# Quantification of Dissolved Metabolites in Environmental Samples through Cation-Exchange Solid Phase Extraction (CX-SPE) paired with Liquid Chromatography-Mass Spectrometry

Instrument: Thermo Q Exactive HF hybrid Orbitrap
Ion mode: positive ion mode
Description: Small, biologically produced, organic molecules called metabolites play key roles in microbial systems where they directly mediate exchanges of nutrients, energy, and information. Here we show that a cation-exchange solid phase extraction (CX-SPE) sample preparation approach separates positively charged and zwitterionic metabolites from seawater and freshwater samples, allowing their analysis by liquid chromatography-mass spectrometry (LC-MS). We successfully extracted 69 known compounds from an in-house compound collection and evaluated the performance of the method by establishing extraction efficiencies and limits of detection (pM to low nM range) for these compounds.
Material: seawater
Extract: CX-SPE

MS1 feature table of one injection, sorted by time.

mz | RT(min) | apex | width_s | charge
406.204 | 2.59 | 1.6e4 | 25 | -
224.100 | 2.63 | 2.9e4 | 303 | -
105.034 | 2.63 | 1.6e4 | 6 | -
217.107 | 2.64 | 2.4e4 | 25 | -
289.176 | 2.64 | 1.9e4 | 33 | -
202.180 | 2.66 | 8.5e4 | 22 | -
158.081 | 2.66 | 4.7e4 | 40 | -
300.202 | 2.66 | 1.9e4 | 14 | -
344.228 | 2.66 | 1.6e4 | 9 | -
245.079 | 2.67 | 2.4e4 | 27 | -
406.057 | 2.67 | 1.9e4 | 15 | -
101.108 | 2.69 | 2.2e4 | 112 | -
146.060 | 2.70 | 7.0e4 | 21 | -
144.928 | 2.70 | 2.5e4 | 27 | -
149.060 | 2.70 | 2.2e4 | 9 | -
198.113 | 2.70 | 2.0e4 | 22 | -
180.113 | 2.70 | 2.0e4 | 12 | -
216.066 | 2.70 | 1.9e4 | 18 | -
319.055 | 2.70 | 1.8e4 | 4 | -
381.110 | 2.70 | 1.7e4 | 5 | -
256.176 | 2.72 | 2.0e4 | 13 | -
135.044 | 2.72 | 1.9e4 | 15 | -
164.118 | 2.72 | 1.7e4 | 10 | -
115.123 | 2.73 | 2.9e4 | 51 | -
111.081 | 2.73 | 2.1e4 | 9 | -
123.056 | 2.75 | 7.0e4 | 19 | -
131.082 | 2.75 | 2.1e4 | 26 | -
663.454 | 2.75 | 2.1e4 | 21 | -
358.234 | 2.75 | 1.8e4 | 13 | -
170.027 | 2.75 | 1.8e4 | 15 | -
254.160 | 2.75 | 1.6e4 | 8 | -
88.022 | 2.75 | 1.6e4 | 15 | -
209.102 | 2.77 | 2.6e4 | 16 | -
506.040 | 2.77 | 2.4e4 | 15 | -
345.181 | 2.77 | 2.1e4 | 25 | -
421.234 | 2.78 | 2.2e4 | 38 | -
406.057 | 2.78 | 1.8e4 | 22 | -
234.186 | 2.78 | 1.6e4 | 10 | -
385.197 | 2.80 | 1.8e4 | 8 | -
126.078 | 2.81 | 3.3e4 | 24 | -
382.201 | 2.81 | 2.3e4 | 23 | -
207.124 | 2.81 | 1.8e4 | 22 | -
119.086 | 2.81 | 1.7e4 | 9 | -
524.216 | 2.81 | 1.7e4 | 14 | -
256.264 | 2.81 | 1.7e4 | 7 | -
182.190 | 2.81 | 1.5e4 | 10 | -
147.055 | 2.83 | 8.1e4 | 29 | -
399.972 | 2.83 | 6.4e4 | 10 | -
313.144 | 2.83 | 2.5e4 | 29 | -
394.234 | 2.83 | 2.3e4 | 49 | -
536.165 | 2.83 | 2.0e4 | 34 | -
289.249 | 2.83 | 1.7e4 | 10 | -
258.243 | 2.83 | 1.7e4 | 10 | -
388.254 | 2.83 | 1.6e4 | 8 | -
269.035 | 2.84 | 9.4e4 | 202 | -
397.032 | 2.84 | 8.8e4 | 9 | -
176.034 | 2.84 | 4.2e4 | 6 | -
151.012 | 2.84 | 3.1e4 | 18 | -
126.055 | 2.84 | 2.8e4 | 24 | -
229.199 | 2.84 | 2.6e4 | 48 | -
436.343 | 2.84 | 2.4e4 | 74 | -
400.992 | 2.84 | 2.4e4 | 10 | -
207.927 | 2.84 | 2.3e4 | 6 | -
185.129 | 2.84 | 2.2e4 | 18 | -
316.176 | 2.84 | 1.8e4 | 14 | -
85.040 | 2.84 | 1.8e4 | 8 | -
200.128 | 2.84 | 1.8e4 | 7 | -
251.985 | 2.84 | 1.8e4 | 13 | -
354.337 | 2.84 | 1.7e4 | 10 | -
339.921 | 2.84 | 1.7e4 | 5 | -
164.093 | 2.84 | 1.6e4 | 7 | -
149.014 | 2.86 | 8.0e4 | 7 | -
179.035 | 2.86 | 7.1e4 | 12 | -
372.961 | 2.86 | 7.1e4 | 9 | -
586.139 | 2.86 | 5.8e4 | 8 | -
608.120 | 2.86 | 5.6e4 | 9 | -
180.989 | 2.86 | 5.6e4 | 7 | -
416.021 | 2.86 | 5.5e4 | 9 | -
502.921 | 2.86 | 5.2e4 | 7 | -
398.994 | 2.86 | 5.0e4 | 9 | -
500.922 | 2.86 | 4.6e4 | 7 | -
237.911 | 2.86 | 4.4e4 | 8 | -
384.979 | 2.86 | 4.4e4 | 9 | -
189.020 | 2.86 | 4.4e4 | 10 | -
181.034 | 2.86 | 4.2e4 | 8 | -
680.995 | 2.86 | 4.1e4 | 10 | -
357.967 | 2.86 | 3.8e4 | 10 | -
466.991 | 2.86 | 3.8e4 | 7 | -
103.956 | 2.86 | 3.5e4 | 10 | -
443.032 | 2.86 | 3.3e4 | 12 | -
620.943 | 2.86 | 3.2e4 | 9 | -
254.938 | 2.86 | 2.8e4 | 5 | -
418.019 | 2.86 | 2.5e4 | 9 | -
442.869 | 2.86 | 2.3e4 | 4 | -
386.977 | 2.86 | 2.1e4 | 7 | -
559.987 | 2.86 | 1.9e4 | 4 | -
678.997 | 2.88 | 9.1e4 | 10 | -
464.994 | 2.88 | 4.1e4 | 8 | -
178.058 | 2.88 | 3.3e4 | 44 | -
268.155 | 2.88 | 2.5e4 | 23 | -
226.971 | 2.88 | 2.4e4 | 8 | -
314.180 | 2.88 | 2.3e4 | 86 | -
403.234 | 2.88 | 2.1e4 | 23 | -
526.643 | 2.88 | 1.9e4 | 8 | -
152.118 | 2.88 | 1.9e4 | 10 | -
359.966 | 2.88 | 1.8e4 | 5 | -
232.062 | 2.88 | 1.8e4 | 9 | -
100.051 | 2.88 | 1.5e4 | 9 | -
78.956 | 2.89 | 2.7e4 | 103 | -
191.018 | 2.89 | 2.0e4 | 6 | -
771.075 | 2.89 | 2.0e4 | 7 | -
114.055 | 2.89 | 2.0e4 | 9 | -
216.124 | 2.89 | 1.8e4 | 9 | -
244.118 | 2.89 | 1.7e4 | 11 | -
184.097 | 2.91 | 1.6e4 | 7 | -
708.512 | 2.92 | 1.9e4 | 17 | -
204.125 | 2.92 | 1.7e4 | 7 | -
242.285 | 2.92 | 1.7e4 | 11 | -
115.051 | 2.94 | 2.4e4 | 32 | -
102.055 | 2.94 | 2.0e4 | 10 | -
121.076 | 2.94 | 1.9e4 | 7 | -
251.223 | 2.94 | 1.6e4 | 12 | -
89.080 | 2.94 | 1.4e4 | 10 | -
225.123 | 2.95 | 1.8e4 | 21 | -
240.123 | 2.95 | 1.6e4 | 16 | -
680.481 | 2.97 | 2.6e4 | 39 | -
178.986 | 2.97 | 2.2e4 | 47 | -
366.211 | 2.97 | 2.2e4 | 41 | -
371.229 | 2.97 | 2.1e4 | 62 | -
97.048 | 2.97 | 1.7e4 | 10 | -
370.187 | 2.97 | 1.7e4 | 8 | -
85.040 | 2.97 | 1.7e4 | 5 | -
319.055 | 2.97 | 1.6e4 | 8 | -
168.066 | 2.97 | 1.4e4 | 12 | -
104.037 | 2.99 | 7.6e4 | 441 | -
220.133 | 2.99 | 2.8e4 | 58 | -
243.134 | 2.99 | 2.1e4 | 10 | -
212.901 | 2.99 | 2.0e4 | 17 | -
67.030 | 3.00 | 2.3e4 | 30 | -
82.946 | 3.00 | 2.1e4 | 24 | -
452.322 | 3.00 | 2.1e4 | 18 | -
164.107 | 3.00 | 1.8e4 | 11 | -
281.150 | 3.00 | 1.8e4 | 20 | -
218.212 | 3.02 | 1.9e4 | 6 | -
245.079 | 3.02 | 1.7e4 | 12 | -
474.145 | 3.03 | 2.5e4 | 20 | -
188.128 | 3.03 | 2.0e4 | 17 | -
73.066 | 3.03 | 1.8e4 | 16 | -
344.228 | 3.03 | 1.7e4 | 15 | -
196.097 | 3.03 | 1.6e4 | 8 | -
170.027 | 3.03 | 1.6e4 | 23 | -
127.050 | 3.03 | 1.6e4 | 5 | -
124.112 | 3.03 | 1.4e4 | 6 | -
126.077 | 3.05 | 3.4e4 | 4 | -
467.147 | 3.05 | 2.3e4 | 12 | -
358.163 | 3.05 | 2.2e4 | 8 | -
180.113 | 3.05 | 1.7e4 | 29 | -
185.129 | 3.05 | 1.6e4 | 7 | -
695.146 | 3.05 | 1.6e4 | 7 | -
358.234 | 3.05 | 1.4e4 | 8 | -
120.056 | 3.06 | 4.9e4 | 19 | -
252.138 | 3.06 | 2.0e4 | 12 | -
122.043 | 3.08 | 3.7e4 | 43 | -
167.118 | 3.08 | 1.9e4 | 45 | -
352.321 | 3.08 | 1.3e4 | 6 | -
131.090 | 3.09 | 2.4e4 | 33 | -
151.098 | 3.11 | 9.7e4 | 4 | -
154.098 | 3.11 | 9.5e4 | 6 | -
102.067 | 3.11 | 6.4e4 | 4 | -
139.098 | 3.11 | 6.3e4 | 8 | -
117.066 | 3.11 | 6.3e4 | 5 | -
145.097 | 3.11 | 5.8e4 | 10 | -
108.056 | 3.11 | 4.3e4 | 11 | -
131.082 | 3.11 | 4.2e4 | 10 | -
100.087 | 3.11 | 4.1e4 | 7 | -
114.067 | 3.11 | 4.0e4 | 79 | -
175.098 | 3.11 | 3.7e4 | 31 | -
158.093 | 3.11 | 3.5e4 | 6 | -
207.124 | 3.11 | 3.1e4 | 44 | -
202.108 | 3.11 | 3.0e4 | 6 | -
216.124 | 3.11 | 2.3e4 | 4 | -
85.040 | 3.11 | 2.1e4 | 24 | -
95.050 | 3.11 | 2.1e4 | 24 | -
152.118 | 3.11 | 2.0e4 | 8 | -
158.097 | 3.13 | 2.6e4 | 204 | -
140.054 | 3.13 | 2.6e4 | 45 | -
345.181 | 3.13 | 2.3e4 | 43 | -
182.118 | 3.13 | 2.0e4 | 19 | -
273.147 | 3.13 | 1.8e4 | 8 | -
184.097 | 3.13 | 1.8e4 | 8 | -
164.107 | 3.13 | 1.7e4 | 10 | -
405.200 | 3.14 | 8.4e4 | 172 | -
131.076 | 3.14 | 7.1e4 | 12 | -
294.952 | 3.14 | 5.0e4 | 240 | -
251.055 | 3.14 | 3.2e4 | 40 | -
136.971 | 3.14 | 2.6e4 | 92 | -
316.176 | 3.14 | 2.4e4 | 28 | -
340.123 | 3.14 | 1.9e4 | 7 | -
506.206 | 3.14 | 1.8e4 | 14 | -
288.144 | 3.14 | 1.5e4 | 8 | -
175.039 | 3.16 | 9.1e4 | 15 | -
113.084 | 3.16 | 1.8e4 | 8 | -
105.034 | 3.16 | 1.8e4 | 11 | -
289.249 | 3.16 | 1.7e4 | 7 | -
245.096 | 3.16 | 1.6e4 | 5 | -
182.081 | 3.16 | 1.5e4 | 6 | -
80.948 | 3.17 | 5.6e4 | 116 | -
147.077 | 3.17 | 3.7e4 | 17 | -
148.097 | 3.17 | 3.5e4 | 22 | -
126.077 | 3.17 | 3.1e4 | 8 | -
258.243 | 3.17 | 1.8e4 | 13 | -
167.154 | 3.17 | 1.7e4 | 10 | -
134.097 | 3.17 | 1.5e4 | 10 | -
318.301 | 3.19 | 2.3e4 | 38 | -
403.234 | 3.19 | 2.1e4 | 43 | -
352.321 | 3.19 | 1.8e4 | 7 | -
344.228 | 3.19 | 1.8e4 | 23 | -
406.204 | 3.19 | 1.8e4 | 18 | -
226.211 | 3.19 | 1.7e4 | 9 | -
216.066 | 3.20 | 2.7e4 | 24 | -
302.139 | 3.20 | 2.4e4 | 27 | -
493.327 | 3.20 | 2.3e4 | 33 | -
82.053 | 3.20 | 2.0e4 | 12 | -
406.057 | 3.20 | 1.9e4 | 8 | -
256.264 | 3.20 | 1.8e4 | 29 | -
397.398 | 3.22 | 1.6e4 | 17 | -
143.118 | 3.24 | 2.8e4 | 71 | -
151.033 | 3.24 | 2.0e4 | 58 | -
445.667 | 3.24 | 2.0e4 | 6 | -
200.128 | 3.24 | 1.8e4 | 23 | -
289.176 | 3.24 | 1.7e4 | 8 | -
156.138 | 3.24 | 1.6e4 | 9 | -
354.337 | 3.24 | 1.6e4 | 8 | -
168.066 | 3.24 | 1.6e4 | 7 | -
431.385 | 3.25 | 4.4e4 | 159 | -
355.102 | 3.25 | 3.3e4 | 24 | -
506.040 | 3.25 | 2.7e4 | 16 | -
268.155 | 3.25 | 2.6e4 | 64 | -
211.293 | 3.25 | 2.5e4 | 54 | -
663.454 | 3.25 | 2.2e4 | 16 | -
140.034 | 3.25 | 2.2e4 | 5 | -
227.272 | 3.25 | 2.2e4 | 24 | -
299.160 | 3.25 | 1.9e4 | 7 | -
202.108 | 3.25 | 1.8e4 | 8 | -
244.264 | 3.25 | 1.8e4 | 15 | -
122.024 | 3.25 | 1.7e4 | 9 | -
381.109 | 3.25 | 1.7e4 | 6 | -
261.160 | 3.25 | 1.7e4 | 12 | -
410.375 | 3.25 | 1.7e4 | 6 | -
251.223 | 3.25 | 1.7e4 | 13 | -
182.081 | 3.25 | 1.5e4 | 17 | -
312.041 | 3.27 | 1.5e4 | 13 | -
121.076 | 3.28 | 1.9e4 | 8 | -
410.184 | 3.28 | 1.8e4 | 8 | -
86.097 | 3.28 | 1.7e4 | 32 | -
152.107 | 3.28 | 1.7e4 | 24 | -
164.093 | 3.28 | 1.6e4 | 7 | -
110.080 | 3.30 | 1.6e4 | 9 | -
225.123 | 3.31 | 1.7e4 | 14 | -
220.169 | 3.31 | 1.5e4 | 8 | -
167.082 | 3.33 | 2.7e4 | 82 | -
174.113 | 3.33 | 2.4e4 | 63 | -
245.079 | 3.33 | 2.2e4 | 7 | -
245.096 | 3.33 | 2.0e4 | 8 | -
141.114 | 3.33 | 1.9e4 | 12 | -
182.190 | 3.33 | 1.8e4 | 8 | -
211.108 | 3.33 | 1.6e4 | 8 | -
88.022 | 3.33 | 1.6e4 | 16 | -
61.062 | 3.35 | 1.9e4 | 82 | -
235.913 | 3.35 | 1.9e4 | 15 | -
261.121 | 3.36 | 1.7e4 | 10 | -
245.981 | 3.36 | 1.7e4 | 8 | -
217.107 | 3.38 | 2.3e4 | 38 | -
340.123 | 3.38 | 2.1e4 | 22 | -
358.234 | 3.38 | 1.7e4 | 16 | -
251.985 | 3.38 | 1.7e4 | 14 | -
100.040 | 3.38 | 1.5e4 | 8 | -
406.057 | 3.39 | 1.9e4 | 19 | -
407.050 | 3.41 | 3.2e4 | 171 | -
234.185 | 3.41 | 2.3e4 | 31 | -
318.123 | 3.41 | 2.0e4 | 8 | -
416.215 | 3.41 | 1.9e4 | 11 | -
695.145 | 3.41 | 1.9e4 | 21 | -
212.164 | 3.41 | 1.8e4 | 10 | -
101.080 | 3.41 | 1.7e4 | 12 | -
186.113 | 3.41 | 1.6e4 | 9 | -
357.967 | 3.41 | 1.6e4 | 7 | -
218.211 | 3.41 | 1.6e4 | 8 | -
294.134 | 3.41 | 1.6e4 | 14 | -
251.223 | 3.41 | 1.6e4 | 21 | -
467.147 | 3.42 | 2.3e4 | 36 | -
289.176 | 3.42 | 2.0e4 | 6 | -
151.123 | 3.42 | 1.9e4 | 10 | -
150.128 | 3.42 | 1.4e4 | 13 | -
150.113 | 3.44 | 7.5e4 | 17 | -
208.097 | 3.44 | 1.9e4 | 51 | -
179.126 | 3.44 | 1.7e4 | 34 | -
384.978 | 3.44 | 1.6e4 | 8 | -
316.321 | 3.44 | 1.6e4 | 21 | -
224.092 | 3.44 | 1.5e4 | 21 | -
717.127 | 3.46 | 1.9e4 | 11 | -
196.097 | 3.46 | 1.9e4 | 6 | -
524.216 | 3.46 | 1.8e4 | 7 | -
228.215 | 3.46 | 1.7e4 | 15 | -
302.139 | 3.46 | 1.6e4 | 25 | -
244.118 | 3.46 | 1.6e4 | 13 | -
255.112 | 3.47 | 3.3e4 | 11 | -
255.207 | 3.47 | 2.3e4 | 11 | -
150.078 | 3.47 | 1.8e4 | 9 | -
210.185 | 3.47 | 1.8e4 | 21 | -
185.129 | 3.47 | 1.6e4 | 5 | -
474.145 | 3.49 | 2.4e4 | 19 | -
137.082 | 3.49 | 1.7e4 | 39 | -
82.049 | 3.50 | 1.8e4 | 10 | -
73.066 | 3.50 | 1.7e4 | 19 | -
180.113 | 3.50 | 1.6e4 | 12 | -
392.192 | 3.50 | 1.5e4 | 8 | -
383.134 | 3.50 | 1.5e4 | 5 | -
288.144 | 3.52 | 1.8e4 | 8 | -
157.170 | 3.52 | 1.7e4 | 8 | -
88.022 | 3.52 | 1.7e4 | 8 | -
445.667 | 3.53 | 2.3e4 | 10 | -
261.122 | 3.53 | 2.2e4 | 10 | -
421.234 | 3.53 | 1.9e4 | 33 | -
170.078 | 3.53 | 1.8e4 | 15 | -
245.096 | 3.53 | 1.8e4 | 9 | -
156.139 | 3.53 | 1.4e4 | 6 | -
120.056 | 3.55 | 6.6e4 | 20 | -
220.133 | 3.55 | 2.7e4 | 68 | -
130.006 | 3.55 | 2.5e4 | 11 | -
354.337 | 3.55 | 2.3e4 | 17 | -
316.176 | 3.55 | 2.0e4 | 43 | -
89.060 | 3.55 | 1.7e4 | 17 | -
97.084 | 3.58 | 3.1e4 | 20 | -
550.709 | 3.58 | 2.3e4 | 7 | -
226.108 | 3.58 | 2.2e4 | 42 | -
227.267 | 3.58 | 2.1e4 | 15 | -
663.454 | 3.58 | 2.0e4 | 9 | -
434.039 | 3.58 | 2.0e4 | 14 | -
217.107 | 3.58 | 1.9e4 | 8 | -
110.080 | 3.58 | 1.4e4 | 9 | -
125.091 | 3.60 | 5.7e4 | 314 | -
125.043 | 3.60 | 2.7e4 | 46 | -
115.051 | 3.60 | 1.8e4 | 14 | -
164.107 | 3.60 | 1.8e4 | 6 | -
82.053 | 3.61 | 2.4e4 | 50 | -
123.081 | 3.61 | 2.2e4 | 25 | -
308.197 | 3.61 | 1.6e4 | 7 | -
147.055 | 3.63 | 3.2e4 | 25 | -
246.134 | 3.63 | 2.0e4 | 18 | -
100.087 | 3.63 | 2.0e4 | 65 | -
452.322 | 3.63 | 2.0e4 | 12 | -
258.243 | 3.63 | 1.7e4 | 8 | -
185.165 | 3.63 | 1.4e4 | 7 | -
505.121 | 3.64 | 2.5e4 | 47 | -
461.139 | 3.64 | 2.2e4 | 36 | -
398.265 | 3.64 | 1.7e4 | 5 | -
147.092 | 3.64 | 1.6e4 | 10 | -
130.061 | 3.64 | 1.5e4 | 7 | -
339.621 | 3.66 | 7.0e4 | 51 | -
200.071 | 3.66 | 4.4e4 | 27 | -
540.535 | 3.66 | 2.6e4 | 103 | -
216.095 | 3.66 | 2.5e4 | 56 | -
288.144 | 3.66 | 2.4e4 | 12 | -
132.056 | 3.66 | 2.2e4 | 72 | -
251.985 | 3.66 | 1.7e4 | 8 | -
220.170 | 3.66 | 1.7e4 | 13 | -
422.203 | 3.66 | 1.5e4 | 11 | -
182.081 | 3.66 | 1.4e4 | 7 | -
154.080 | 3.68 | 8.9e4 | 17 | -
292.015 | 3.68 | 5.7e4 | 286 | -
163.123 | 3.68 | 2.2e4 | 13 | -
154.061 | 3.68 | 2.1e4 | 49 | -
103.051 | 3.68 | 2.1e4 | 11 | -
358.163 | 3.68 | 1.9e4 | 21 | -
410.374 | 3.68 | 1.9e4 | 9 | -
399.347 | 3.68 | 1.9e4 | 26 | -
161.096 | 3.68 | 1.8e4 | 24 | -
261.160 | 3.68 | 1.8e4 | 10 | -
152.118 | 3.68 | 1.7e4 | 4 | -
294.134 | 3.68 | 1.6e4 | 4 | -
352.047 | 3.68 | 1.6e4 | 7 | -
176.118 | 3.68 | 1.4e4 | 6 | -
112.062 | 3.69 | 6.2e4 | 17 | -
106.066 | 3.69 | 3.0e4 | 11 | -
70.041 | 3.69 | 2.5e4 | 11 | -
97.051 | 3.69 | 1.9e4 | 8 | -
283.166 | 3.69 | 1.4e4 | 8 | -
96.056 | 3.71 | 6.3e4 | 12 | -
382.201 | 3.71 | 2.3e4 | 29 | -
506.206 | 3.71 | 2.1e4 | 52 | -
152.107 | 3.71 | 2.1e4 | 8 | -
121.076 | 3.71 | 1.9e4 | 8 | -
281.150 | 3.71 | 1.8e4 | 25 | -
176.001 | 3.72 | 5.7e4 | 4 | -
173.100 | 3.72 | 5.5e4 | 9 | -
94.040 | 3.72 | 3.0e4 | 12 | -
150.091 | 3.72 | 1.9e4 | 6 | -
164.136 | 3.72 | 1.9e4 | 40 | -
216.124 | 3.72 | 1.7e4 | 17 | -
